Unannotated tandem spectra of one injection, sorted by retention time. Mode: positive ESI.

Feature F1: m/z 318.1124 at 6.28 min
* 60.0447  154
* 254.0686  105
* 272.0805  999
* 273.0831  65
* 277.0857  67
* 278.1745  190
* 287.0192  145
* 290.0911  310
* 295.0964  301
* 301.1432  41
* 318.1132  65

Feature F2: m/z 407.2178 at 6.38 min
* 112.0395  44
* 154.0498  999
* 155.0534  44
* 168.0657  111
* 210.1125  696
* 211.1157  39

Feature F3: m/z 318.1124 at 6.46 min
* 60.0446  135
* 236.0596  56
* 254.0702  110
* 272.0804  999
* 273.0819  61
* 277.0844  65
* 278.1748  250
* 287.0189  165
* 290.0907  240
* 295.0963  303
* 318.1136  84

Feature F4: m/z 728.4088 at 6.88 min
* 100.1121  50
* 136.0370  13
* 152.0319  12
* 177.0636  16
* 195.0751  23
* 198.0372  13
* 200.1643  26
* 210.1488  128
* 211.1523  14
* 216.0484  13
* 221.0531  47
* 222.0598  12
* 228.1598  50
* 277.1157  70
* 301.1011  16
* 328.2133  15
* 352.1114  29
* 370.1229  24
* 396.1013  51
* 397.1064  12
* 399.2878  26
* 449.3121  21
* 450.3004  14
* 452.1635  32
* 468.3069  17
* 535.3508  61
* 536.3568  13
* 552.3802  12
* 553.3618  390
* 554.3641  89
* 652.3943  16
* 666.4101  24
* 710.3916  18
* 728.4084  999

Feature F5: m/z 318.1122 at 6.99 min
* 60.0447  197
* 69.0699  38
* 107.0857  33
* 147.1170  36
* 153.0183  32
* 254.0701  122
* 272.0805  999
* 273.0816  31
* 278.1751  693
* 287.0188  261
* 290.0905  244
* 295.0962  392
* 301.1440  42
* 305.0277  31
* 313.1078  37
* 318.1136  90

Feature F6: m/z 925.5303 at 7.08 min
* 229.0685  142
* 241.0686  39
* 273.0583  134
* 404.2179  38
* 430.2325  36
* 456.2475  48
* 474.2587  999
* 475.2620  151

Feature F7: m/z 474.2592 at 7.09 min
* 62.9820  81
* 77.9691  17
* 171.9978  22
* 173.0060  48
* 190.0838  59
* 198.9851  13
* 214.0828  27
* 214.1071  28
* 229.0685  252
* 241.0683  60
* 268.1280  18
* 273.0585  212
* 402.2006  21
* 403.2088  22
* 404.2174  44
* 412.2848  14
* 430.2321  43
* 432.1765  33
* 433.1777  20
* 456.2473  69
* 474.2588  999

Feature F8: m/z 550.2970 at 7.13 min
* 64.9796  39
* 76.0794  42
* 116.0020  54
* 119.1072  38
* 265.8346  43
* 296.0963  93
* 392.1514  61
* 394.1676  233
* 396.1841  554
* 397.1891  57
* 406.1301  55
* 410.1637  83
* 414.1956  489
* 432.2042  679
* 433.2071  91
* 437.2083  82
* 446.1854  67
* 450.2151  452
* 451.2179  58
* 455.2211  221
* 468.2398  245
* 486.2533  999
* 487.2573  182
* 504.2641  509
* 509.2683  716
* 510.2746  101

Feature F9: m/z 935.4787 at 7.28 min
* 78.9512  22
* 81.0697  22
* 90.8997  22
* 105.9137  23
* 236.0892  684
* 239.8730  24
* 380.2193  575
* 381.2247  48
* 396.1014  26
* 434.2657  230
* 435.1466  40
* 435.2631  29
* 452.2770  45
* 465.1201  23
* 481.8863  25
* 506.1945  45
* 507.2007  51
* 524.2088  190
* 559.8478  23
* 608.2588  22
* 614.3049  24
* 863.4227  51
* 864.4295  24
* 917.4709  95
* 935.4847  999

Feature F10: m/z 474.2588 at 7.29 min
* 62.9820  86
* 70.0989  15
* 77.9689  26
* 171.9983  27
* 173.0057  51
* 190.0839  66
* 198.9851  8
* 214.0810  38
* 214.1071  30
* 229.0686  255
* 241.0688  63
* 268.1281  17
* 273.0583  241
* 402.2009  20
* 403.2094  35
* 404.2155  42
* 412.2842  16
* 430.2337  56
* 432.1755  29
* 433.1773  18
* 434.2674  13
* 456.2479  84
* 457.2519  8
* 474.2588  999

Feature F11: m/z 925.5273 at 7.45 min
* 229.0685  113
* 241.0680  34
* 273.0583  120
* 404.2169  30
* 430.2319  38
* 456.2477  52
* 474.2588  999
* 475.2622  146

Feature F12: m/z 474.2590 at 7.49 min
* 62.9820  83
* 77.9693  14
* 171.9982  22
* 173.0058  62
* 190.0839  63
* 214.0826  37
* 214.1066  28
* 229.0686  255
* 230.0716  15
* 241.0682  54
* 268.1282  17
* 273.0586  212
* 274.0616  12
* 402.2010  18
* 403.2098  28
* 404.2163  36
* 412.2824  15
* 430.2335  62
* 432.1772  29
* 433.1787  16
* 456.2485  66
* 474.2589  999

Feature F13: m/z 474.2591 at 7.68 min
* 62.9820  72
* 77.9691  21
* 171.9982  28
* 173.0059  48
* 190.0839  58
* 214.0816  32
* 214.1066  24
* 229.0686  224
* 241.0683  59
* 268.1281  18
* 273.0585  207
* 274.0616  14
* 402.2000  21
* 403.2065  29
* 404.2162  43
* 412.2857  13
* 430.2323  51
* 430.2932  12
* 432.1754  22
* 433.1790  14
* 434.2663  12
* 456.2474  64
* 457.2507  12
* 474.2589  999

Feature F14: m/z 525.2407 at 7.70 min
* 104.1070  42
* 121.9410  45
* 152.1080  42
* 184.0735  204
* 242.0475  78
* 244.0592  57
* 252.0332  51
* 254.0472  90
* 270.0432  433
* 283.0746  47
* 288.0524  369
* 293.0575  101
* 374.0683  48
* 392.1310  50
* 394.1050  52
* 408.1264  327
* 410.1412  564
* 411.1538  92
* 412.1578  999
* 413.1628  177
* 426.1374  174
* 428.1509  185
* 430.1657  283
* 442.1381  57
* 444.1568  51
* 453.1831  165
* 466.2056  86
* 484.2155  411
* 502.2272  442
* 525.2410  446

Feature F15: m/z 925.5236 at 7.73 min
* 229.0686  112
* 241.0684  31
* 273.0583  106
* 430.2324  35
* 456.2480  48
* 474.2588  999
* 475.2623  143

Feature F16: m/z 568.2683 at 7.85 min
* 198.1123  84
* 201.1634  230
* 226.0012  45
* 244.0476  38
* 272.0682  70
* 287.0297  999
* 296.0663  185
* 362.0902  73
* 382.1310  132
* 385.1546  71
* 387.1692  79
* 397.1182  104
* 398.1247  96
* 399.1327  128
* 400.1398  110
* 408.1115  81
* 410.1260  98
* 412.1417  209
* 413.1488  341
* 414.1578  249
* 415.1644  871
* 416.1716  158
* 428.1344  165
* 430.1892  43
* 434.1808  94
* 447.1558  109
* 448.2024  182
* 451.1539  76
* 453.1697  39
* 454.1784  38
* 455.1834  43
* 456.1913  233
* 486.2135  359
* 504.2249  319
* 522.2353  95
* 527.2423  248

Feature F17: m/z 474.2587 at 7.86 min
* 62.9819  70
* 77.9688  17
* 171.9980  19
* 173.0060  38
* 190.0838  46
* 214.0817  22
* 214.1070  12
* 229.0685  201
* 230.0722  12
* 241.0683  44
* 268.1280  12
* 273.0583  186
* 274.0618  11
* 402.2007  15
* 403.2086  22
* 404.2164  36
* 412.2828  9
* 430.2329  49
* 432.1730  16
* 433.1776  12
* 456.2488  61
* 474.2588  999

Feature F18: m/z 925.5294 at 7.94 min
* 229.0686  117
* 241.0679  34
* 273.0583  115
* 404.2157  32
* 430.2314  38
* 456.2476  47
* 474.2586  999
* 475.2623  167

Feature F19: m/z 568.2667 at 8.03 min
* 201.1636  78
* 244.0475  42
* 272.0685  101
* 273.0738  71
* 275.0942  43
* 285.0758  69
* 287.0297  999
* 296.0659  201
* 362.0902  69
* 382.1302  200
* 385.1536  95
* 387.1699  100
* 397.1147  61
* 398.1256  89
* 399.1319  102
* 400.1403  83
* 408.1124  90
* 410.1237  173
* 412.1400  222
* 413.1484  418
* 414.1574  331
* 415.1649  953
* 416.1734  157
* 428.1354  172
* 430.1880  102
* 432.1654  39
* 447.1545  67
* 448.2006  152
* 451.1527  75
* 454.1804  41
* 456.1925  254
* 457.1967  43
* 486.2141  400
* 487.2181  70
* 504.2255  249
* 527.2415  311

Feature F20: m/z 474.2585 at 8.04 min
* 62.9819  69
* 77.9686  18
* 171.9980  13
* 173.0059  45
* 190.0838  56
* 214.0812  33
* 214.1075  11
* 229.0685  211
* 230.0724  11
* 241.0678  51
* 268.1283  16
* 273.0583  195
* 274.0617  10
* 402.2001  18
* 403.2090  25
* 404.2167  36
* 430.2331  45
* 431.2359  9
* 432.1741  17
* 434.2663  11
* 456.2475  66
* 474.2585  999

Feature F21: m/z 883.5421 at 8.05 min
* 184.0733  35
* 400.2051  145
* 402.2198  37
* 416.2028  36
* 418.2183  157
* 419.1741  35
* 420.2324  32
* 432.1777  32
* 433.1916  41
* 447.2043  37
* 454.2527  298
* 472.2635  999
* 473.2670  114
* 522.2283  74
* 526.3100  85
* 579.3015  295
* 580.3021  83
* 593.3134  162
* 649.3403  77
* 651.3526  86
* 739.4216  244
* 740.4261  75
* 811.4794  590
* 812.4872  180
* 865.5281  32
* 883.5380  824

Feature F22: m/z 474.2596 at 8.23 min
* 62.9819  71
* 70.0079  15
* 77.9691  18
* 171.9979  17
* 173.0059  41
* 190.0840  59
* 214.0814  22
* 214.1071  16
* 229.0685  211
* 241.0686  44
* 268.1290  19
* 273.0584  185
* 402.2010  13
* 403.2066  24
* 404.2162  41
* 430.2334  47
* 430.2882  9
* 432.1754  19
* 433.1779  15
* 456.2483  66
* 474.2587  999

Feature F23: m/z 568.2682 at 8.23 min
* 201.1644  134
* 226.0011  76
* 244.0480  84
* 272.0685  102
* 284.2939  91
* 285.0759  106
* 287.0295  999
* 296.0668  212
* 362.0890  78
* 368.3515  109
* 382.1308  199
* 385.1547  94
* 387.1705  110
* 397.1187  77
* 398.1251  105
* 399.1318  122
* 400.1400  77
* 408.1094  101
* 410.1246  218
* 412.1418  257
* 413.1490  482
* 414.1576  266
* 415.1643  935
* 416.1724  187
* 428.1360  182
* 448.1990  237
* 454.1765  126
* 456.1918  305
* 486.2151  559
* 487.2180  87
* 504.2251  470
* 509.2324  83
* 522.2362  100
* 527.2414  626
* 528.2440  91
* 550.5547  78

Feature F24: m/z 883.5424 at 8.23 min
* 184.0732  31
* 400.2050  149
* 402.2226  91
* 416.2027  32
* 418.2157  191
* 419.1757  53
* 433.1903  77
* 447.2083  55
* 454.2531  240
* 472.2633  957
* 473.2667  141
* 474.2823  49
* 522.2285  75
* 526.3098  72
* 579.3012  341
* 580.3076  61
* 593.3198  113
* 607.3330  58
* 649.3438  80
* 651.3589  79
* 739.4229  255
* 740.4303  52
* 741.4327  30
* 767.4545  30
* 793.4693  50
* 811.4818  587
* 812.4847  180
* 865.5306  69
* 883.5395  999

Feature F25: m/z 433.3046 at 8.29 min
* 105.0699  35
* 119.0855  41
* 161.1326  58
* 162.1358  63
* 163.1502  31
* 164.1516  39
* 170.1176  166
* 171.1210  158
* 172.1226  89
* 182.1176  141
* 183.1210  149
* 184.1232  83
* 196.0965  30
* 197.1001  40
* 197.1368  43
* 214.1073  485
* 214.1659  34
* 215.1108  595
* 216.1127  381
* 217.1153  37
* 225.1660  36
* 226.1680  49
* 317.2296  32
* 318.2331  57
* 341.2300  38
* 342.2333  103
* 357.2205  46
* 359.2404  34
* 360.2434  121
* 386.2961  53
* 390.2907  57
* 396.2802  196
* 397.2820  30
* 412.2841  42
* 414.2906  999
* 415.2931  192

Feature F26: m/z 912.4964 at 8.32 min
* 152.1066  102
* 254.0468  54
* 270.0427  151
* 288.0525  109
* 408.1245  102
* 410.1398  230
* 412.1569  799
* 412.2835  140
* 413.1608  115
* 426.1364  49
* 428.1508  108
* 430.1674  284
* 440.1898  150
* 453.1832  146
* 460.2426  47
* 465.1300  135
* 466.2061  99
* 474.2588  55
* 483.2136  305
* 484.2144  999
* 485.2182  183
* 501.2205  320
* 502.2243  558
* 503.2318  47
* 524.2429  97
* 525.2415  431
* 526.2427  95
* 607.2469  105
* 697.3130  123
* 769.3820  168
* 841.4410  404
* 842.4473  169
* 869.4719  135
* 894.4847  117
* 895.4912  90
* 912.4944  501

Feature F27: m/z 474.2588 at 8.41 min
* 62.9819  71
* 70.0094  21
* 77.9693  18
* 171.9983  27
* 173.0059  43
* 190.0840  59
* 214.0811  28
* 214.1077  8
* 229.0685  234
* 230.0721  9
* 241.0682  60
* 268.1291  14
* 273.0584  224
* 274.0611  8
* 402.2014  23
* 403.2113  22
* 404.2171  45
* 430.2312  47
* 430.2937  17
* 433.1771  8
* 434.2660  19
* 456.2474  69
* 474.2586  999

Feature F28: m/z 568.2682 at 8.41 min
* 170.1536  120
* 201.1641  104
* 226.0004  83
* 272.0677  87
* 284.2956  143
* 287.0297  997
* 296.0657  250
* 362.0901  82
* 382.1313  181
* 397.1185  97
* 398.1246  104
* 399.1339  157
* 400.1409  106
* 410.1253  193
* 412.1425  260
* 413.1489  470
* 414.1563  250
* 415.1648  999
* 416.1716  240
* 428.1359  180
* 430.1902  120
* 432.1678  85
* 447.1555  127
* 448.2006  271
* 451.1533  120
* 453.1701  84
* 454.1786  86
* 456.1931  329
* 457.1983  125
* 486.2148  670
* 504.2254  440
* 509.2295  94
* 522.2332  127
* 527.2411  574
* 528.2449  143
* 550.5558  159

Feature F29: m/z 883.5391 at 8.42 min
* 184.0733  31
* 400.2050  122
* 402.2200  69
* 416.2017  33
* 418.2163  131
* 419.1729  60
* 433.1906  57
* 447.2068  41
* 454.2534  204
* 455.2568  45
* 472.2635  800
* 473.2686  125
* 522.2297  69
* 523.2349  32
* 526.3146  71
* 579.2999  229
* 580.3033  45
* 593.3184  104
* 607.3339  50
* 649.3426  63
* 651.3566  54
* 739.4236  225
* 740.4246  42
* 793.4709  42
* 811.4816  510
* 812.4856  222
* 865.5286  68
* 883.5392  999

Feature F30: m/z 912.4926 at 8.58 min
* 95.0855  47
* 152.1069  44
* 270.0416  115
* 288.0538  103
* 408.1250  127
* 410.1424  234
* 411.1461  45
* 412.1568  900
* 412.2821  164
* 413.1628  147
* 428.1511  97
* 430.1674  327
* 440.1911  141
* 442.2016  92
* 444.1464  48
* 453.1837  101
* 465.1309  169
* 482.2033  78
* 483.2100  171
* 484.2142  999
* 485.2204  178
* 501.2191  342
* 502.2251  607
* 503.2304  95
* 525.2411  402
* 526.2435  80
* 607.2455  92
* 609.2943  83
* 679.3007  45
* 697.3130  172
* 769.3826  150
* 841.4423  425
* 842.4445  108
* 869.4731  138
* 894.4885  89
* 912.4966  406

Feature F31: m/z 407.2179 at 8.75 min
* 112.0392  49
* 154.0499  999
* 155.0533  34
* 168.0654  108
* 210.1125  712
* 211.1160  44

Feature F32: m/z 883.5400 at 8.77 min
* 184.0737  38
* 272.1069  30
* 400.2045  125
* 402.2219  73
* 416.2015  43
* 418.2165  153
* 419.1714  55
* 420.2320  32
* 428.2386  31
* 433.1909  58
* 447.2084  52
* 454.2531  249
* 455.2583  36
* 472.2636  944
* 473.2671  150
* 474.2778  36
* 522.2304  67
* 523.2360  35
* 526.3093  91
* 579.3003  325
* 580.3046  41
* 593.3184  138
* 607.3315  66
* 621.3493  34
* 649.3412  80
* 651.3587  66
* 721.4046  34
* 739.4254  287
* 740.4291  75
* 793.4647  35
* 811.4820  592
* 812.4847  195
* 813.4972  35
* 829.4985  29
* 865.5249  50
* 883.5394  999

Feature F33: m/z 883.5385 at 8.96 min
* 184.0735  44
* 283.9982  29
* 398.1913  38
* 400.2060  132
* 402.2222  64
* 416.1985  48
* 418.2165  149
* 419.1725  48
* 428.2376  31
* 433.1897  71
* 447.2067  30
* 454.2531  245
* 472.2637  939
* 473.2697  124
* 474.2780  29
* 522.2288  59
* 523.2371  32
* 526.3094  81
* 579.3010  278
* 580.3055  51
* 593.3155  110
* 607.3377  65
* 649.3417  39
* 650.3455  28
* 651.3569  72
* 665.3740  37
* 739.4257  233
* 740.4299  111
* 741.4321  30
* 793.4689  43
* 811.4835  546
* 812.4863  202
* 813.4974  39
* 865.5321  71
* 883.5405  999

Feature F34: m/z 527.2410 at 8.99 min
* 57.0703  36
* 70.0653  39
* 71.0858  40
* 86.0965  39
* 88.0757  266
* 102.0916  40
* 270.2793  964
* 271.2821  168
* 283.2634  999
* 284.2652  154
* 287.0300  228
* 412.1423  48
* 413.1514  47
* 414.1557  48
* 415.1648  190
* 456.1924  97
* 486.2153  47
* 504.2243  32

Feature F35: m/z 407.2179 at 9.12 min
* 112.0393  57
* 154.0499  999
* 155.0534  44
* 168.0656  104
* 210.1125  689
* 211.1161  47

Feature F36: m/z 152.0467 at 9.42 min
* 78.9987  36
* 88.0042  343
* 89.0018  92
* 97.0095  84
* 100.0141  59
* 111.0201  999
* 112.0177  283
* 115.9639  75
* 133.9745  42
* 138.9799  41

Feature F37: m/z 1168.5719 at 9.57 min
* 214.1076  129
* 358.9844  123
* 411.0396  595
* 412.1567  520
* 439.0344  457
* 440.1902  133
* 457.0468  147
* 465.1319  174
* 467.2107  198
* 468.2206  181
* 480.0633  163
* 483.2061  232
* 484.2145  354
* 496.1069  131
* 499.2012  161
* 513.1109  231
* 522.0854  271
* 523.0924  213
* 525.2448  145
* 540.0956  676
* 541.1011  161
* 596.2559  156
* 609.2982  292
* 682.2109  175
* 684.2232  516
* 737.2630  712
* 738.2659  177
* 739.2758  186
* 754.2676  140
* 755.2725  999
* 756.2786  283
* 825.4493  327
* 878.4888  438
* 879.4854  172
* 896.4973  582
* 897.4976  225

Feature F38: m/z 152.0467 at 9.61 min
* 78.9988  37
* 88.0042  321
* 89.0019  89
* 97.0096  112
* 98.0073  31
* 100.0142  57
* 111.0202  999
* 112.0179  266
* 115.9640  71
* 133.9747  43
* 138.9801  42

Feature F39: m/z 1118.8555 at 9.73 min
* 81.0685  42
* 95.0839  47
* 220.0945  284
* 319.2240  60
* 321.2397  177
* 623.4999  32
* 639.4943  194
* 640.5001  46
* 641.5095  132
* 920.7362  41
* 921.7503  999
* 922.7531  330
* 1118.8564  739

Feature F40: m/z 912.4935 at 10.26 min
* 270.0425  102
* 288.0520  89
* 309.2785  126
* 408.1255  100
* 410.1401  225
* 412.1569  890
* 412.2814  134
* 413.1605  129
* 426.1346  79
* 428.1504  100
* 430.1677  323
* 440.1891  124
* 442.2028  67
* 453.1830  129
* 465.1321  168
* 482.1988  82
* 483.2076  154
* 484.2142  999
* 485.2204  182
* 501.2173  380
* 502.2247  621
* 503.2286  85
* 525.2412  451
* 526.2451  105
* 596.2534  77
* 607.2458  105
* 609.2983  106
* 679.3015  77
* 697.3132  210
* 769.3843  175
* 823.4316  77
* 841.4428  479
* 842.4471  158
* 869.4745  166
* 870.4803  63
* 912.4930  536

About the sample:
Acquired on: Q Exactive
Method: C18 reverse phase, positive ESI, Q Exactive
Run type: pooled QC
Study: Chemical and Genetic Fungal Diversity
